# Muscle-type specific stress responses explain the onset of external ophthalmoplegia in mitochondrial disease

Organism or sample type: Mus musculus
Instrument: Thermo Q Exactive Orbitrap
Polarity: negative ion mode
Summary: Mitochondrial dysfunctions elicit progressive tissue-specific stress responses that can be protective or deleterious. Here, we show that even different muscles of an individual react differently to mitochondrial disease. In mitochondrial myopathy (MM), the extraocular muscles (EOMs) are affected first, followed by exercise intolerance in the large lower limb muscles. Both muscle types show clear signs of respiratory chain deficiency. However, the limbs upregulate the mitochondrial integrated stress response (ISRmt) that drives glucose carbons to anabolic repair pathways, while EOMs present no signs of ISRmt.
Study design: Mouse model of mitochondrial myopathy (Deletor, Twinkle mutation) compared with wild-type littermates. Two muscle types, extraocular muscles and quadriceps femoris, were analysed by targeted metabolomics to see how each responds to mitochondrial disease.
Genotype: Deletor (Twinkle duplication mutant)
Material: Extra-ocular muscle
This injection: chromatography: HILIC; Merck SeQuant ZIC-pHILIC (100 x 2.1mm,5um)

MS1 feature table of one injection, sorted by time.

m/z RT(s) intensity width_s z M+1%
60.981 13 3.1e6 4 - -
89.025 14 4.2e6 23 - -
100.986 14 1.4e5 11 - -
61.005 15 3.6e6 8 - -
61.012 18 6.4e5 13 - -
91.040 19 2.8e5 7 - -
115.040 22 3.0e5 14 - -
121.041 27 3.5e5 8 - -
86.025 27 2.1e5 12 - -
116.929 31 3.0e5 13 - -
91.649 31 1.7e5 7 - -
60.981 32 5.4e6 10 - -
171.139 33 1.9e5 10 - -
129.092 34 1.9e5 17 - -
199.170 36 3.2e5 23 - -
96.970 38 2.2e5 6 - -
90.028 38 1.9e5 13 - -
60.988 42 2.2e6 10 - -
115.040 42 1.9e5 6 - -
121.041 49 2.9e5 59 - -
60.998 50 1.4e6 22 - -
90.028 50 2.1e5 12 - -
60.998 51 1.7e6 5 - -
86.025 54 2.8e5 49 - -
61.005 56 5.2e6 5 - -
60.990 56 2.1e6 11 - -
199.170 59 2.1e5 6 - -
96.970 61 2.8e5 8 - -
129.092 64 1.7e5 11 - -
60.998 65 2.1e6 5 - -
60.988 65 1.8e6 14 - -
94.981 65 6.0e5 112 - -
72.009 65 2.0e5 14 - -
116.929 65 1.6e5 7 - -
60.955 68 2.2e5 8 - -
61.007 69 1.3e6 6 - -
102.056 71 3.7e5 20 - -
169.098 73 2.8e5 49 - -
90.028 73 2.4e5 7 - -
199.170 74 1.6e5 7 - -
60.998 80 1.5e6 12 - -
61.056 81 3.9e5 71 - -
116.072 85 2.8e5 106 - -
91.648 85 1.6e5 8 - -
102.056 87 2.6e5 19 - -
129.092 89 2.9e5 38 - -
72.009 89 2.3e5 13 - -
116.929 89 2.2e5 18 - -
156.013 92 4.1e5 57 - -
60.943 94 5.1e5 20 - -
239.140 95 2.0e5 7 - -
60.981 98 2.1e6 5 - -
60.998 98 1.8e6 5 - -
96.970 98 2.4e5 10 - -
87.045 105 2.8e5 32 - -
171.139 105 1.9e5 16 - -
60.010 106 6.1e5 14 - -
62.013 106 2.8e5 14 - -
60.987 110 9.3e5 5 - -
102.056 111 1.7e5 10 - -
86.025 116 2.6e5 30 - -
60.988 117 1.3e6 9 - -
465.305 123 1.7e6 14 - -
283.393 124 1.9e6 7 - -
339.327 124 1.2e6 14 - -
283.239 124 8.9e5 5 - -
297.280 125 2.5e6 13 - -
328.236 125 1.7e6 13 - -
337.311 125 1.0e6 15 - -
60.981 126 5.2e6 11 - -
567.537 126 3.5e6 10 - -
77.272 126 1.0e6 12 - -
489.278 126 6.2e5 9 - -
297.153 127 2.7e6 14 - -
255.346 127 2.3e6 6 - -
258.241 127 1.3e6 15 - -
77.272 127 5.7e5 8 - -
339.200 129 4.0e6 17 1 22
319.228 129 3.7e6 12 1 24
267.233 129 2.3e6 13 - -
409.311 129 2.0e6 8 - -
270.215 129 2.0e6 13 - -
341.270 129 1.4e6 22 - -
305.248 129 1.3e6 13 - -
513.275 129 1.1e6 12 - -
91.649 129 6.3e5 20 - -
61.005 130 5.1e6 9 - -
311.223 130 4.4e6 14 - -
283.389 130 2.5e6 12 - -
275.202 130 2.2e6 12 - -
329.249 130 1.5e6 12 - -
63.809 131 2.5e6 14 - -
277.182 131 2.3e6 10 - -
239.129 131 2.0e6 8 - -
251.202 131 1.9e6 10 - -
291.200 131 1.7e6 13 - -
325.275 131 1.5e6 15 - -
305.216 131 1.2e6 16 - -
70.818 131 1.1e6 17 - -
89.025 132 4.4e6 85 - -
236.105 132 3.2e6 10 - -
285.243 132 1.9e6 14 - -
283.228 132 1.7e6 13 - -
309.172 132 1.7e6 14 - -
283.192 132 1.6e6 10 - -
483.442 132 1.3e6 10 - -
327.197 132 9.1e5 10 - -
229.181 132 7.7e5 19 - -
613.544 133 5.5e6 9 1 44
199.170 133 4.6e6 9 - -
641.575 133 2.8e6 13 1 41
221.155 133 2.3e6 10 - -
283.136 133 1.9e6 12 - -
249.153 133 1.6e6 9 - -
343.249 133 6.2e5 23 - -
67.177 133 6.1e5 13 - -
336.327 134 5.0e6 26 1 25
295.228 134 3.5e6 13 - -
315.254 134 3.5e6 14 - -
435.250 134 3.0e6 17 1 23
241.181 134 2.8e6 10 - -
255.211 134 2.0e6 15 - -
585.511 134 2.0e6 13 1 50
257.212 134 1.4e6 15 - -
193.090 134 1.3e6 7 - -
327.254 134 1.2e6 15 - -
313.239 136 3.9e6 14 1 22
418.318 136 3.2e6 24 1 35
388.299 136 2.1e6 13 - -
227.165 136 2.0e6 10 - -
213.186 136 1.5e6 10 - -
220.147 136 1.5e6 12 - -
171.139 136 1.4e6 13 - -
227.084 136 1.0e6 9 - -
568.268 136 8.9e5 7 - -
401.291 137 3.3e6 22 - -
243.196 137 1.7e6 19 - -
257.176 137 1.0e6 15 - -
201.150 137 8.7e5 23 - -
525.281 137 8.6e5 14 - -
329.270 138 3.1e6 22 - -
213.150 138 2.3e6 13 - -
371.281 138 1.3e6 19 - -
287.223 138 1.3e6 16 - -
255.160 138 1.0e6 9 - -
187.134 138 1.0e6 8 - -
257.139 138 7.8e5 13 - -
185.155 138 7.7e5 15 - -
351.218 139 2.1e6 14 - -
156.116 139 2.1e6 9 - -
253.145 139 1.6e6 10 - -
619.291 139 1.4e6 15 - -
285.280 139 1.3e6 15 - -
327.218 139 7.1e5 17 - -
216.056 140 1.6e6 13 - -
209.095 140 1.1e6 7 - -
241.145 140 1.0e6 14 - -
211.134 140 5.4e5 15 - -
268.068 141 2.5e6 12 - -
390.286 141 1.8e6 20 - -
373.260 141 8.5e5 19 - -
329.234 142 1.6e6 21 - -
243.233 142 1.4e6 19 - -
299.223 142 1.2e6 22 - -
215.129 142 6.7e5 10 - -
60.981 144 3.7e6 5 - -
60.991 144 2.8e6 3 - -
199.134 144 2.5e6 13 - -
201.113 144 2.1e6 12 - -
402.295 144 7.2e5 19 - -
243.160 144 6.5e5 12 - -
398.328 144 5.9e5 13 - -
370.332 144 4.3e5 9 - -
149.108 145 2.2e6 10 - -
524.278 145 1.9e6 16 - -
215.165 145 1.0e6 16 - -
173.118 145 9.4e5 14 - -
461.312 145 6.3e5 12 - -
164.113 145 6.0e5 30 - -
383.244 145 5.0e5 5 - -
353.233 145 4.4e5 9 - -
155.108 146 7.0e5 13 - -
478.294 147 1.2e6 12 - -
194.082 147 5.9e5 17 - -
301.239 147 5.4e5 5 - -
156.013 147 3.8e5 13 - -
211.098 147 3.5e5 8 - -
185.118 148 3.6e6 13 1 11
285.207 148 1.6e6 12 - -
227.129 148 1.3e6 12 - -
476.278 148 4.4e5 8 - -
242.176 149 4.3e6 10 1 15
143.108 149 3.5e6 14 1 10
142.100 149 3.0e6 8 - -
283.141 149 6.3e5 17 - -
163.105 149 4.7e5 8 - -
60.988 151 1.6e6 10 - -
315.145 151 6.6e5 13 - -
226.181 151 5.5e5 8 - -
229.217 151 4.5e5 14 - -
300.218 151 3.5e5 8 - -
61.988 152 1.7e6 42 - -
260.060 152 7.4e5 10 - -
283.389 152 4.8e5 8 - -
482.216 152 4.5e5 7 - -
249.171 153 4.0e5 21 - -
87.009 153 3.4e5 40 - -
269.139 153 2.5e5 6 - -
129.092 154 1.7e6 15 - -
452.278 154 6.1e5 14 - -
317.161 154 3.5e5 17 - -
60.998 155 1.9e6 9 - -
60.988 155 1.4e6 15 - -
286.079 155 9.5e5 13 - -
288.254 155 8.8e5 12 - -
145.087 155 7.5e5 36 - -
213.113 156 1.2e6 15 - -
175.098 156 7.7e5 13 - -
130.087 156 7.0e5 29 - -
227.165 156 4.0e5 12 - -
268.203 156 2.9e5 7 - -
135.092 158 3.7e6 9 - -
271.191 158 1.5e6 10 - -
187.134 158 9.9e5 16 - -
255.196 158 3.4e5 14 - -
241.108 158 3.4e5 15 - -
135.066 159 1.2e6 6 - -
228.160 159 6.7e5 10 - -
260.223 159 6.4e5 13 - -
153.019 159 3.7e5 17 - -
86.025 159 3.1e5 23 - -
191.129 159 2.7e5 13 - -
237.125 160 6.4e5 38 - -
297.171 160 6.0e5 7 - -
135.594 160 5.0e5 12 - -
341.161 160 4.5e5 9 - -
199.061 160 3.2e5 10 - -
253.144 160 3.0e5 9 - -
183.103 161 3.1e6 16 1 11
157.105 161 4.5e5 12 - -
255.160 161 3.4e5 9 - -
229.156 161 2.6e5 7 - -
300.182 162 1.5e6 9 - -
170.119 162 6.1e5 17 - -
156.116 162 4.9e5 14 - -
313.238 162 3.9e5 8 - -
163.061 162 2.8e5 17 - -
115.077 163 3.8e6 5 - -
162.067 163 2.6e6 10 - -
195.066 163 4.7e5 14 - -
169.123 163 4.5e5 10 - -
257.139 163 2.5e5 14 - -
296.100 165 5.3e6 12 1 11
207.012 165 1.8e6 10 - -
213.078 165 4.7e5 22 - -
189.113 165 2.7e5 8 - -
172.098 165 2.6e5 12 - -
299.186 165 2.3e5 12 - -
149.108 166 4.2e5 8 - -
112.986 167 5.5e5 8 - -
214.145 167 5.1e5 7 - -
116.080 167 4.4e5 8 - -
149.090 167 3.6e5 8 - -
243.124 167 2.9e5 15 - -
254.116 168 7.6e5 7 - -
213.964 168 5.8e5 10 - -
80.965 168 5.6e5 28 - -
145.123 168 5.3e5 9 - -
407.280 168 5.2e5 12 - -
197.082 168 5.1e5 22 - -
202.109 168 3.8e5 6 - -
125.061 168 3.7e5 13 - -
227.093 168 2.3e5 8 - -
128.084 169 4.0e6 5 - -
173.118 169 1.6e6 6 - -
257.176 169 1.5e6 7 - -
150.097 169 8.7e5 6 - -
232.192 169 7.9e5 7 - -
128.586 169 6.8e5 5 - -
120.067 169 5.4e5 6 - -
217.108 169 4.8e5 7 - -
165.092 169 4.1e5 17 - -
183.066 169 3.9e5 13 - -
236.093 169 3.3e5 6 - -
151.077 169 3.2e5 16 - -
143.071 170 4.4e6 5 - -
169.087 170 3.2e6 6 1 9
199.098 170 3.2e6 17 1 12
190.145 170 2.9e6 8 - -
181.087 170 2.4e6 7 - -
131.071 170 1.9e6 6 - -
187.098 170 1.7e6 10 - -
159.103 170 1.6e6 6 - -
167.071 170 8.2e5 6 - -
127.077 170 6.6e5 7 - -
173.082 170 5.9e5 19 - -
168.030 170 5.8e5 8 - -
121.578 170 5.2e5 5 - -
277.122 170 5.0e5 5 - -
215.093 170 4.9e5 19 - -
155.071 170 4.6e5 21 - -
115.040 170 4.5e5 19 - -
259.155 170 3.4e5 7 - -
141.056 170 3.0e5 7 - -
230.176 170 2.6e5 6 - -
165.056 170 2.4e5 9 - -
167.108 170 2.2e5 9 - -
156.103 170 2.2e5 10 - -
121.077 172 4.5e6 5 - -
171.066 172 3.9e6 5 - -
185.082 172 3.8e6 6 1 8
243.160 172 2.9e6 5 - -
151.040 172 2.9e6 6 - -
186.114 172 1.9e6 6 - -
229.145 172 1.3e6 6 - -
114.069 172 1.3e6 5 - -
101.061 172 1.2e6 8 - -
190.055 172 8.6e5 6 - -
161.118 172 8.5e5 6 - -
178.051 172 8.3e5 5 - -
171.012 172 6.2e5 6 - -
273.171 172 6.2e5 5 - -
201.077 172 5.5e5 6 - -
287.187 172 5.4e5 5 - -
157.051 172 5.3e5 6 - -
136.082 172 4.8e5 6 - -
203.093 172 4.1e5 13 - -
187.061 172 4.1e5 6 - -
172.135 172 2.9e5 6 - -
139.076 172 2.8e5 8 - -
129.056 173 1.7e6 29 - -
264.137 173 8.3e5 6 - -
172.991 174 9.6e5 13 - -
117.056 175 6.3e5 12 - -
188.093 175 3.4e5 8 - -
136.017 175 2.8e5 8 - -
85.030 176 4.9e5 24 - -
135.045 176 1.9e5 8 - -
121.030 177 5.4e6 8 1 9
62.013 178 2.2e5 33 - -
72.009 180 2.2e5 13 - -
117.020 180 2.1e5 9 - -
149.001 181 4.6e6 7 - -
207.061 181 1.6e5 7 - -
179.012 182 1.0e6 17 - -
242.007 182 2.7e5 12 - -
75.009 182 2.5e5 19 - -
113.061 182 2.4e5 8 - -
166.054 183 1.2e6 75 - -
162.068 183 3.8e5 12 - -
60.988 184 1.4e6 8 - -
61.044 184 5.8e5 55 - -
149.001 185 5.1e6 12 - -
57.034 185 3.2e5 23 - -
102.056 185 2.4e5 48 - -
115.077 188 8.0e5 26 - -
182.979 189 4.4e5 32 - -
150.004 189 3.9e5 28 - -
293.176 189 2.6e5 9 - -
90.028 189 2.4e5 14 - -
59.996 190 3.5e5 44 - -
116.072 193 3.5e5 33 - -
75.009 194 3.9e6 3 - -
300.182 194 2.5e5 19 - -
89.025 195 4.9e6 38 - -
96.970 196 3.0e5 36 - -
218.103 197 7.0e5 8 - -
129.092 197 3.4e5 20 - -
131.071 197 2.6e5 23 - -
255.225 200 2.7e5 12 - -
188.986 201 1.6e6 25 - -
60.990 201 1.1e6 12 - -
60.980 202 2.4e6 9 - -
61.006 203 2.2e6 5 - -
76.013 203 2.2e5 8 - -
91.040 204 3.8e5 42 - -
135.092 205 2.6e5 25 - -
98.025 205 1.4e5 7 - -
171.012 207 3.2e5 18 - -
85.030 207 2.5e5 19 - -
293.176 208 2.2e5 12 - -
206.057 208 2.2e5 12 - -
183.103 208 2.0e5 29 - -
336.328 208 1.8e5 5 - -
84.009 209 6.2e5 84 - -
88.041 209 5.5e5 42 - -
181.087 209 3.9e5 16 - -
75.026 210 1.4e6 9 - -
61.006 211 4.6e6 7 - -
156.013 211 3.6e5 21 - -
60.990 214 1.6e6 8 - -
59.985 214 6.9e5 15 - -
239.060 214 2.5e5 41 - -
133.051 214 1.7e5 19 - -
213.078 215 3.2e5 35 - -
87.009 215 2.9e5 48 - -
77.013 217 1.5e6 41 - -
297.244 217 2.4e5 11 - -
169.087 218 6.1e5 18 - -
90.028 218 2.3e5 14 - -
